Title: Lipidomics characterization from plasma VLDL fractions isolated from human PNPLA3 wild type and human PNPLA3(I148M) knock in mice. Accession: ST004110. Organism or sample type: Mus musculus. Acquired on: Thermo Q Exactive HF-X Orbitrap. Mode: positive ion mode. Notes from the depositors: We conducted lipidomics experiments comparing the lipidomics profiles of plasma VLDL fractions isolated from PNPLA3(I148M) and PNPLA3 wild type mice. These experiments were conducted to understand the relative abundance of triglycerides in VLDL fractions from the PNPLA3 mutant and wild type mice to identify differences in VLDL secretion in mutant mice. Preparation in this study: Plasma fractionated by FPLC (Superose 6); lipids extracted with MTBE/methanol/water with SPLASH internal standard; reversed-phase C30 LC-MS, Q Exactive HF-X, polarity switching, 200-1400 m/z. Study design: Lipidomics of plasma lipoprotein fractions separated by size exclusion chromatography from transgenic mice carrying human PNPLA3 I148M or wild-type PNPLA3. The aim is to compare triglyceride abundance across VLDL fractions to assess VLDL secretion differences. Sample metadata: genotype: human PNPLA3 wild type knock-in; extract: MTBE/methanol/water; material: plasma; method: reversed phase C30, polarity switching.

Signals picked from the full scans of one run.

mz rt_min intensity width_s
229.1046 13.48 1.3e5 17
807.6369 13.49 2.5e5 10
339.2138 13.49 1.7e5 19
204.1594 13.51 1.3e5 37
710.5610 13.54 3.8e5 6
733.5488 13.54 3.4e5 10
331.1123 13.54 2.2e5 72
425.2871 13.54 2.1e5 50
570.5474 13.54 1.6e5 5
311.2557 13.54 1.3e5 15
257.1721 13.57 1.7e5 76
455.3773 13.57 1.5e5 42
231.1200 13.57 1.4e5 52
257.1359 13.57 1.4e5 47
241.0956 13.58 1.3e5 8
750.5441 13.61 6.3e5 8
780.6353 13.61 3.3e5 15
237.1341 13.63 1.8e5 72
351.3297 13.63 1.6e5 60
279.1063 13.64 1.9e5 73
267.1569 13.64 1.4e5 46
457.2772 13.66 1.7e5 45
295.2491 13.67 1.4e5 21
742.5749 13.69 4.0e5 11
245.1720 13.69 1.7e5 40
781.6386 13.69 1.6e5 16
202.1381 13.69 1.5e5 57
381.3404 13.70 1.3e5 30
356.2851 13.70 1.3e5 25
536.6132 13.73 4.5e5 7
255.1061 13.73 3.5e5 33
249.1706 13.73 1.7e5 59
408.3321 13.73 1.4e5 33
799.6042 13.74 1.8e5 19
266.1475 13.74 1.3e5 23
724.5293 13.76 6.2e5 8
704.5219 13.76 1.3e5 15
369.2977 13.78 1.6e5 45
252.1810 13.78 1.4e5 63
248.1241 13.78 1.3e5 52
550.5392 13.81 1.5e5 17
906.6069 13.82 1.6e5 5
311.1825 13.82 1.6e5 45
665.5815 13.84 5.4e5 19
801.7201 13.84 2.5e5 16
731.6890 13.84 1.7e5 9
538.5200 13.84 1.5e5 4
228.1456 13.84 1.3e5 39
276.1067 13.85 1.7e5 69
405.1256 13.85 1.3e5 29
658.5410 13.88 4.4e5 7
820.6229 13.88 1.9e5 20
323.2189 13.88 1.5e5 47
275.1236 13.89 2.4e5 67
694.6905 13.89 2.1e5 18
331.2091 13.89 1.3e5 21
715.6676 13.91 5.2e5 17
277.0693 13.91 1.6e5 42
730.6854 13.92 2.8e5 16
229.1046 13.92 1.4e5 14
219.1449 13.94 2.1e5 62
279.1814 13.94 1.6e5 67
287.1466 13.94 1.4e5 46
513.4195 13.96 1.5e5 41
421.3517 13.96 1.4e5 29
235.1915 13.96 1.3e5 13
208.8964 13.97 2.0e5 11
595.5231 13.97 1.4e5 18
535.5022 13.97 1.3e5 40
208.6455 13.98 4.1e5 10
693.6869 13.98 4.1e5 16
719.6499 13.98 1.6e5 45
208.9025 13.98 1.5e5 10
313.1166 13.98 1.3e5 15
208.6518 14.00 2.8e5 10
309.2033 14.00 1.4e5 62
226.0120 14.01 1.9e5 36
280.0966 14.01 1.5e5 60
240.1897 14.01 1.5e5 16
496.3845 14.01 1.4e5 8
700.5279 14.01 1.4e5 6
756.5517 14.03 3.3e5 11
766.7178 14.03 1.3e5 11
689.6439 14.04 1.7e5 62
757.6220 14.04 1.4e5 10
249.1460 14.04 1.4e5 7
309.1304 14.04 1.3e5 38
233.1536 14.04 1.3e5 6
230.2478 14.06 2.5e5 96
726.5432 14.06 2.1e5 7
691.5993 14.06 1.5e5 13
859.7615 14.06 1.4e5 13
269.1606 14.07 1.6e5 63
637.6239 14.07 1.3e5 11
265.2021 14.07 1.3e5 32
730.6622 14.09 2.3e5 13
255.0749 14.09 1.6e5 34
791.6896 14.09 1.5e5 10
786.6836 14.10 4.1e5 31
680.5785 14.10 3.1e5 39
726.4624 14.10 1.7e5 31
760.4121 14.10 1.6e5 4
798.7205 14.10 1.4e5 33
240.1528 14.10 1.4e5 16
706.5935 14.10 1.3e5 7
282.1173 14.10 1.3e5 21
760.6507 14.12 6.4e5 10
850.5559 14.12 2.4e5 14
760.6901 14.12 2.2e5 9
790.5880 14.12 2.0e5 60
658.5397 14.12 1.7e5 4
783.0685 14.12 1.6e5 5
760.7362 14.12 1.6e5 4
224.9118 14.12 1.5e5 10
381.1493 14.13 1.7e5 28
291.2534 14.13 1.4e5 7
798.5414 14.13 1.3e5 8
760.9827 14.13 1.3e5 8
798.6007 14.15 4.3e5 11
771.5752 14.15 3.2e5 8
814.7143 14.15 2.4e5 33
785.6873 14.15 2.4e5 14
745.6927 14.15 1.8e5 26
408.3321 14.15 1.7e5 11
297.1668 14.15 1.6e5 17
293.2698 14.15 1.4e5 44
729.6617 14.16 5.5e5 28
688.5209 14.16 2.5e5 198
876.7593 14.16 1.7e5 8
265.0034 14.16 1.7e5 82
844.5373 14.16 1.7e5 10
918.5431 14.16 1.5e5 12
244.1404 14.16 1.4e5 73
423.3451 14.18 1.8e5 16
726.6914 14.18 1.6e5 13
258.1560 14.18 1.5e5 18
830.7093 14.18 1.4e5 20
313.1165 14.18 1.4e5 13
369.2974 14.19 1.4e5 19
287.1466 14.19 1.4e5 6
222.1347 14.19 1.4e5 17
453.3981 14.21 1.7e5 56
512.3008 14.21 1.5e5 18
255.1450 14.21 1.4e5 5
329.1932 14.22 2.0e5 81
430.3641 14.22 1.6e5 20
297.2032 14.22 1.6e5 65
550.5390 14.22 1.5e5 37
266.1473 14.22 1.5e5 31
308.2431 14.22 1.5e5 57
542.4267 14.22 1.3e5 11
241.2022 14.24 3.3e5 396
477.4781 14.24 2.8e5 103
789.6116 14.24 2.2e5 15
513.4195 14.24 1.7e5 31
313.1981 14.24 1.5e5 20
783.6364 14.25 5.0e5 11
541.4508 14.25 1.7e5 73
717.6143 14.25 1.4e5 19
289.1620 14.26 1.6e5 66
268.1021 14.26 1.6e5 17
281.1721 14.26 1.5e5 20
634.5406 14.28 5.2e5 8
266.1967 14.28 1.7e5 8
409.3119 14.29 2.1e5 71
443.1828 14.29 1.8e5 9
809.5880 14.29 1.5e5 26
246.2427 14.29 1.5e5 26
257.1359 14.29 1.5e5 9
343.2239 14.29 1.4e5 12
228.1167 14.29 1.3e5 8
679.5752 14.31 6.3e5 38
751.6327 14.31 2.2e5 26
385.2925 14.31 1.9e5 63
202.1381 14.31 1.5e5 5
339.2138 14.31 1.4e5 48
311.1442 14.31 1.4e5 18
241.0956 14.32 1.6e5 31
231.1198 14.32 1.6e5 14
335.2187 14.32 1.5e5 19
214.1801 14.32 1.5e5 21
393.3329 14.32 1.4e5 17
307.2490 14.32 1.3e5 10
537.3952 14.34 4.1e5 7
223.0699 14.34 3.3e5 32
532.4399 14.34 2.9e5 8
323.2187 14.34 1.6e5 16
292.0141 14.34 1.4e5 10
810.7163 14.35 2.8e5 8
770.6895 14.35 2.7e5 32
859.7623 14.35 1.9e5 10
266.1727 14.35 1.8e5 70
595.5231 14.35 1.6e5 5
765.7192 14.35 1.6e5 8
546.2856 14.35 1.4e5 38
283.1874 14.35 1.3e5 26
739.5731 14.37 4.3e5 33
759.6729 14.37 3.8e5 27
310.2350 14.37 2.7e5 50
341.1931 14.37 2.3e5 98
224.9102 14.37 2.1e5 19
267.1567 14.37 1.9e5 21
791.6893 14.37 1.9e5 21
323.1454 14.37 1.7e5 90
409.2548 14.37 1.7e5 21
968.5578 14.37 1.5e5 8
848.5571 14.37 1.4e5 4
202.8964 14.38 5.5e5 10
725.6879 14.38 3.1e5 11
743.6779 14.38 2.7e5 11
821.5920 14.38 2.2e5 6
900.5707 14.38 2.2e5 9
211.0926 14.38 2.1e5 221
901.5739 14.38 2.1e5 4
770.6059 14.38 1.3e5 12
775.6950 14.38 1.3e5 12
757.6222 14.40 4.5e5 10
202.9025 14.40 4.2e5 10
559.5177 14.40 3.1e5 10
718.5373 14.40 1.7e5 13
319.2841 14.40 1.4e5 25
313.1618 14.40 1.4e5 47
876.7592 14.40 1.3e5 6
424.7775 14.41 2.9e5 12
810.4866 14.41 2.6e5 9
794.6066 14.41 2.0e5 16
822.5957 14.41 1.9e5 6
457.2773 14.41 1.7e5 18
766.7183 14.41 1.5e5 12
537.5356 14.43 4.3e5 14
268.1761 14.43 1.9e5 78
761.6908 14.43 1.9e5 7
240.1899 14.43 1.5e5 11
283.2128 14.43 1.5e5 12
452.3578 14.43 1.5e5 10
309.2034 14.43 1.5e5 17
295.2129 14.43 1.4e5 25
309.1304 14.44 1.5e5 15
265.2021 14.44 1.5e5 19
255.1451 14.44 1.4e5 10
538.5392 14.47 1.9e5 9
1096.9706 14.48 3.3e5 13
665.6008 14.48 2.2e5 14
251.4588 14.48 2.0e5 18
1054.9314 14.48 1.8e5 9
251.7098 14.48 1.4e5 11
629.5036 14.48 1.4e5 4
421.3515 14.48 1.3e5 15
809.6538 14.50 3.3e5 10
245.9633 14.50 3.0e5 9
1113.9685 14.50 2.2e5 11
245.9711 14.50 2.0e5 8
1112.9674 14.50 1.9e5 13
535.5024 14.50 1.8e5 27
563.5337 14.50 1.6e5 53
246.2218 14.50 1.4e5 7
981.8602 14.51 5.5e5 9
1158.0123 14.51 5.0e5 11
1085.9624 14.51 1.7e5 9
295.2239 14.51 1.4e5 8
719.6508 14.51 1.3e5 12
1003.8417 14.53 6.5e5 13
1097.9744 14.53 2.6e5 11
246.2142 14.53 1.9e5 9
256.1907 14.53 1.3e5 13
1041.9288 14.54 6.4e5 16
998.8865 14.54 2.9e5 10
1053.9277 14.54 2.6e5 7
453.3982 14.54 1.8e5 68
385.2926 14.54 1.5e5 10
848.6184 14.54 1.4e5 13
601.4720 14.54 1.4e5 81
280.1761 14.54 1.3e5 25
1067.9443 14.56 5.1e5 13
1051.9708 14.56 3.8e5 10
1047.9749 14.56 2.7e5 8
1023.9733 14.56 2.1e5 8
1138.0438 14.56 1.7e5 5
1024.8368 14.56 1.6e5 10
248.1241 14.56 1.5e5 11
457.2776 14.56 1.5e5 5
246.4660 14.56 1.4e5 5
1007.9427 14.57 4.9e5 9
1048.9758 14.57 3.8e5 6
224.9071 14.57 2.3e5 14
1021.9607 14.57 1.9e5 8
961.8914 14.57 1.9e5 6
1160.0195 14.57 1.8e5 10
432.2806 14.57 1.7e5 172
338.2174 14.57 1.4e5 54
413.2794 14.57 1.3e5 6
392.2879 14.57 1.3e5 22
870.5534 14.59 2.4e5 9
679.6350 14.59 1.5e5 26
251.4663 14.59 1.4e5 12
291.2537 14.59 1.3e5 78
876.5704 14.60 2.6e5 14
1052.9748 14.60 2.4e5 11
730.6639 14.60 2.1e5 6
726.6113 14.60 2.0e5 24
323.2189 14.60 1.8e5 24
210.1601 14.60 1.7e5 280
824.5564 14.60 1.7e5 3
637.6247 14.60 1.5e5 33
717.6136 14.60 1.4e5 8
726.6932 14.60 1.4e5 6
412.7775 14.61 2.8e5 12
242.0347 14.61 2.1e5 90
875.7565 14.61 2.0e5 8
786.2011 14.61 1.7e5 10
512.3011 14.61 1.3e5 9
740.5783 14.63 2.0e5 17
279.1063 14.63 1.8e5 20
265.0035 14.63 1.6e5 280
595.5231 14.63 1.6e5 9
859.7607 14.63 1.5e5 8
295.2242 14.63 1.5e5 4
786.1832 14.63 1.4e5 8
244.1405 14.63 1.4e5 83
420.3318 14.63 1.4e5 22
231.1351 14.63 1.3e5 8
797.5908 14.64 3.5e5 9
787.5356 14.64 2.6e5 11
201.1596 14.64 1.8e5 5
706.5949 14.64 1.5e5 7
302.3052 14.64 1.3e5 8
315.1224 14.66 1.8e5 162
814.7156 14.66 1.7e5 12
770.6907 14.66 1.7e5 23
430.3642 14.66 1.3e5 9
214.1801 14.66 1.3e5 18
751.6332 14.67 1.7e5 12
707.4916 14.67 1.3e5 16
790.5355 14.69 1.4e5 4
224.9101 14.70 1.6e5 10
744.6738 14.72 1.9e5 54
648.5623 14.72 1.8e5 11
251.2230 14.72 1.7e5 76
736.6418 14.72 1.5e5 18
222.1348 14.72 1.4e5 39
364.3053 14.72 1.4e5 18
365.1922 14.72 1.3e5 14
560.5249 14.73 2.5e5 16
281.1722 14.75 1.7e5 138
256.0868 14.75 1.5e5 71
714.6592 14.75 1.3e5 14
647.5587 14.76 4.4e5 11
262.1131 14.76 1.8e5 340
818.6068 14.78 3.4e5 11
684.5568 14.78 3.4e5 6
625.5770 14.78 1.9e5 11
335.2190 14.78 1.3e5 9
274.2014 14.79 1.5e5 47
235.1915 14.82 1.3e5 12
771.6375 14.86 1.4e5 5
848.6174 14.88 4.1e5 12
797.6251 14.88 1.6e5 11
293.1721 14.89 1.6e5 87
231.1350 14.89 1.5e5 46
748.5855 14.92 1.7e5 12
796.6219 14.94 3.6e5 11
718.5755 14.94 1.8e5 14
293.2087 14.94 1.3e5 60
240.1531 14.94 1.3e5 81
824.6156 14.95 3.4e5 12
822.6366 14.97 1.8e5 18
522.5079 14.97 1.4e5 119
776.6076 14.97 1.4e5 5
745.6221 14.97 1.4e5 6
532.5302 14.98 1.9e5 25
226.0120 14.98 1.4e5 21
333.2396 14.98 1.3e5 77
785.2331 15.00 2.4e5 6
203.1501 15.06 2.0e5 33
744.5905 15.07 1.6e5 13
820.6233 15.09 5.5e5 13
665.5997 15.09 1.4e5 14
797.6543 15.12 1.3e5 7
660.5571 15.18 2.6e5 7
747.6094 15.21 6.2e5 17
794.6065 15.21 2.5e5 14
393.3337 15.24 1.7e5 63
720.5902 15.25 7.0e5 15
748.6135 15.25 2.0e5 14
421.3522 15.25 1.4e5 17
790.6137 15.27 1.4e5 10
772.6222 15.34 1.3e5 11
546.2858 15.37 1.3e5 24
267.1930 15.37 1.3e5 22
732.5477 15.45 1.5e5 141
245.1720 15.46 1.7e5 187
216.1457 15.49 1.4e5 27
752.5591 15.51 6.5e5 8
838.6325 15.51 4.8e5 12
323.2189 15.51 1.6e5 179
610.5411 15.57 2.0e5 6
521.4546 15.57 1.3e5 16
798.6304 15.58 1.3e5 10
636.5568 15.60 7.0e5 7
641.5119 15.60 2.2e5 7
